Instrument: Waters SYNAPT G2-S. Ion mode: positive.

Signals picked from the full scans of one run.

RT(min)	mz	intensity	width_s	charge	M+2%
6.17	341.224	5.7e2	5	-	-
6.19	882.762	1.1e3	7	-	-
6.19	163.036	9.9e2	8	-	-
6.19	239.256	6.2e2	18	-	-
6.19	103.948	5.9e2	31	-	-
6.19	880.618	5.1e2	9	-	-
6.19	216.952	4.5e2	9	-	-
6.22	233.087	3.0e3	8	-	-
6.22	215.014	2.6e3	6	-	-
6.22	256.050	1.9e3	6	-	-
6.22	286.250	1.1e3	57	-	-
6.22	203.048	8.3e2	6	-	-
6.22	181.023	7.6e2	5	-	-
6.22	187.071	6.0e2	5	-	-
6.22	293.874	5.3e2	27	-	-
6.22	366.190	4.8e2	7	-	-
6.22	227.901	4.7e2	16	-	-
6.22	176.939	3.2e2	18	-	-
6.23	199.038	1.6e3	6	-	-
6.23	155.127	1.4e3	6	-	-
6.23	249.063	1.0e3	7	-	-
6.23	340.332	9.1e2	31	-	-
6.23	197.918	7.8e2	31	-	-
6.23	170.007	7.0e2	10	-	-
6.25	368.309	1.3e3	84	-	-
6.27	275.916	1.3e3	68	-	-
6.27	621.490	1.3e3	5	-	-
6.27	140.959	1.0e3	57	-	-
6.27	353.265	9.1e2	8	-	-
6.27	174.133	8.3e2	48	-	-
6.27	185.932	5.9e2	19	-	-
6.27	277.244	4.9e2	28	-	-
6.28	218.881	9.0e2	37	-	-
6.28	251.148	5.7e2	9	-	-
6.28	270.931	5.5e2	12	-	-
6.28	184.931	5.3e2	15	-	-
6.28	116.922	5.0e2	11	-	-
6.28	267.926	4.8e2	11	-	-
6.28	155.155	3.8e2	9	-	-
6.28	125.960	3.7e2	6	-	-
6.30	193.147	5.8e3	5	2	-
6.30	202.118	7.1e2	7	-	-
6.30	141.070	6.5e2	94	-	-
6.30	158.925	6.4e2	21	-	-
6.30	325.250	5.7e2	40	-	-
6.30	239.091	5.6e2	7	-	-
6.30	339.227	5.4e2	19	-	-
6.30	167.040	3.8e2	12	-	-
6.32	345.284	8.8e2	5	-	-
6.32	112.961	6.3e2	42	-	-
6.32	360.286	5.9e2	6	-	-
6.32	329.887	5.9e2	9	-	-
6.32	220.948	5.3e2	8	-	-
6.34	208.956	4.4e3	132	-	-
6.34	383.158	1.6e3	5	-	-
6.34	209.954	8.1e2	13	-	-
6.34	213.123	7.2e2	21	-	-
6.34	172.867	5.9e2	36	-	-
6.34	179.149	5.8e2	26	-	-
6.34	278.863	4.5e2	5	-	-
6.34	260.913	3.8e2	11	-	-
6.35	255.901	7.4e2	8	-	-
6.35	197.926	5.7e2	63	-	-
6.35	207.186	4.8e2	14	-	-
6.35	334.220	4.4e2	21	-	-
6.35	342.284	4.0e2	13	-	-
6.37	441.858	1.7e3	6	-	-
6.37	882.764	1.3e3	6	1	-
6.37	362.291	1.2e3	7	-	-
6.37	309.167	9.9e2	11	-	-
6.37	328.918	8.6e2	80	-	-
6.37	410.273	7.7e2	37	-	-
6.37	244.887	6.0e2	12	-	-
6.37	181.933	5.4e2	36	-	-
6.37	257.123	5.1e2	13	-	-
6.37	183.969	5.0e2	5	-	-
6.37	140.996	4.9e2	22	-	-
6.37	699.549	4.9e2	7	-	-
6.37	392.872	4.8e2	13	-	-
6.39	555.465	1.9e3	4	-	-
6.39	278.213	1.4e3	4	-	-
6.39	350.251	1.2e3	9	-	-
6.39	409.268	1.1e3	9	-	-
6.39	116.970	9.9e2	69	-	-
6.39	340.303	8.9e2	4	-	-
6.39	255.143	7.8e2	24	-	-
6.39	159.119	6.5e2	33	-	-
6.39	430.214	6.4e2	16	-	-
6.39	178.916	5.3e2	41	-	-
6.39	457.184	5.0e2	11	-	-
6.39	335.228	4.9e2	5	-	-
6.39	356.212	4.9e2	10	-	-
6.39	165.131	4.4e2	24	-	-
6.39	186.932	4.0e2	16	-	-
6.40	268.936	5.5e3	142	-	-
6.40	409.244	5.0e3	6	1	-
6.40	388.310	5.0e3	6	1	-
6.40	416.348	1.5e3	5	-	-
6.40	192.939	1.4e3	37	-	-
6.40	177.118	1.1e3	7	-	-
6.40	133.083	9.3e2	5	-	-
6.40	281.129	7.6e2	45	-	-
6.40	210.946	5.9e2	15	-	-
6.40	153.128	5.3e2	11	-	-
6.42	372.281	1.5e3	13	-	-
6.42	356.345	6.2e2	6	-	-
6.42	303.921	5.7e2	10	-	-
6.42	285.910	4.6e2	15	-	-
6.44	216.137	6.2e3	6	1	-
6.44	298.234	6.0e3	6	1	-
6.44	191.940	1.1e3	7	-	-
6.44	414.332	8.6e2	37	-	-
6.44	177.907	6.3e2	107	-	-
6.44	293.211	4.3e2	18	-	-
6.44	195.131	4.2e2	8	-	-
6.46	149.024	2.0e3	36	-	-
6.46	269.937	1.1e3	46	-	-
6.46	762.846	9.1e2	7	3	-
6.46	141.070	7.2e2	9	-	-
6.46	177.963	6.1e2	16	-	-
6.46	286.952	6.0e2	75	-	-
6.46	332.204	5.8e2	21	-	-
6.46	219.189	4.5e2	7	-	-
6.48	567.468	3.6e3	5	1	-
6.48	219.943	5.5e2	9	-	-
6.48	535.456	5.3e2	15	-	-
6.48	423.226	4.9e2	9	-	-
6.50	215.139	5.6e3	15	-	-
6.50	335.250	2.5e3	6	-	-
6.50	138.962	1.7e3	119	-	-
6.50	166.163	1.7e3	6	-	-
6.50	407.249	1.4e3	8	-	-
6.50	253.151	1.4e3	5	-	-
6.50	303.264	8.6e2	35	-	-
6.50	274.229	7.7e2	6	-	-
6.50	291.896	7.4e2	11	-	-
6.50	385.261	6.5e2	9	-	-
6.50	363.838	4.6e2	10	-	-
6.50	105.063	4.6e2	11	-	-
6.50	126.968	4.0e2	9	-	-
6.52	511.362	1.3e3	13	-	-
6.52	430.213	8.1e2	25	-	-
6.52	237.957	7.6e2	24	-	-
6.54	247.913	1.5e3	32	-	-
6.54	166.962	1.1e3	142	-	-
6.54	333.211	9.6e2	4	-	-
6.54	131.965	7.0e2	50	-	-
6.54	168.922	5.4e2	23	-	-
6.54	125.960	4.5e2	15	-	-
6.54	160.967	4.1e2	13	-	-
6.55	114.959	1.9e3	31	-	-
6.55	251.148	1.2e3	5	-	-
6.55	213.046	9.7e2	13	-	-
6.55	270.915	7.2e2	17	-	-
6.55	158.042	6.1e2	82	-	-
6.55	599.502	5.4e2	9	-	-
6.55	266.940	5.3e2	9	-	-
6.55	272.907	5.1e2	23	-	-
6.55	267.926	4.0e2	12	-	-
6.57	137.986	5.3e3	155	-	-
6.57	330.268	4.7e3	6	1	-
6.57	333.193	1.2e3	30	-	-
6.57	186.964	8.3e2	81	-	-
6.57	101.957	7.4e2	31	-	-
6.57	319.212	7.2e2	5	-	-
6.57	438.281	7.0e2	7	-	-
6.57	370.249	6.5e2	22	-	-
6.57	211.004	6.4e2	4	-	-
6.57	509.433	6.0e2	7	-	-
6.57	193.167	5.9e2	16	-	-
6.59	250.921	1.9e3	88	-	-
6.59	161.099	1.4e3	117	-	-
6.59	170.100	1.1e3	64	-	-
6.59	225.128	5.5e2	9	-	-
6.59	179.133	3.7e2	8	-	-
6.60	336.906	7.5e2	31	-	-
6.60	197.921	5.6e2	12	-	-
6.60	329.887	5.5e2	15	-	-
6.60	267.129	5.3e2	14	-	-
6.60	135.990	4.6e2	17	-	-
6.62	150.915	1.6e3	259	-	-
6.62	125.982	1.4e3	30	-	-
6.62	357.889	1.2e3	11	-	-
6.62	202.118	1.1e3	4	-	-
6.62	130.999	9.3e2	18	-	-
6.62	418.296	9.1e2	10	-	-
6.62	168.959	8.1e2	36	-	-
6.62	432.230	8.1e2	9	-	-
6.62	289.192	7.9e2	14	-	-
6.62	110.002	5.0e2	7	-	-
6.62	199.959	4.3e2	12	-	-
6.64	762.850	1.0e3	6	3	-
6.64	337.318	9.6e2	19	-	-
6.64	239.091	8.3e2	22	-	-
6.64	133.083	8.0e2	8	-	-
6.64	207.186	6.3e2	6	-	-
6.64	162.907	6.1e2	44	-	-
6.64	260.912	5.2e2	10	-	-
6.66	432.347	1.1e4	6	1	-
6.66	453.283	5.8e3	7	1	-
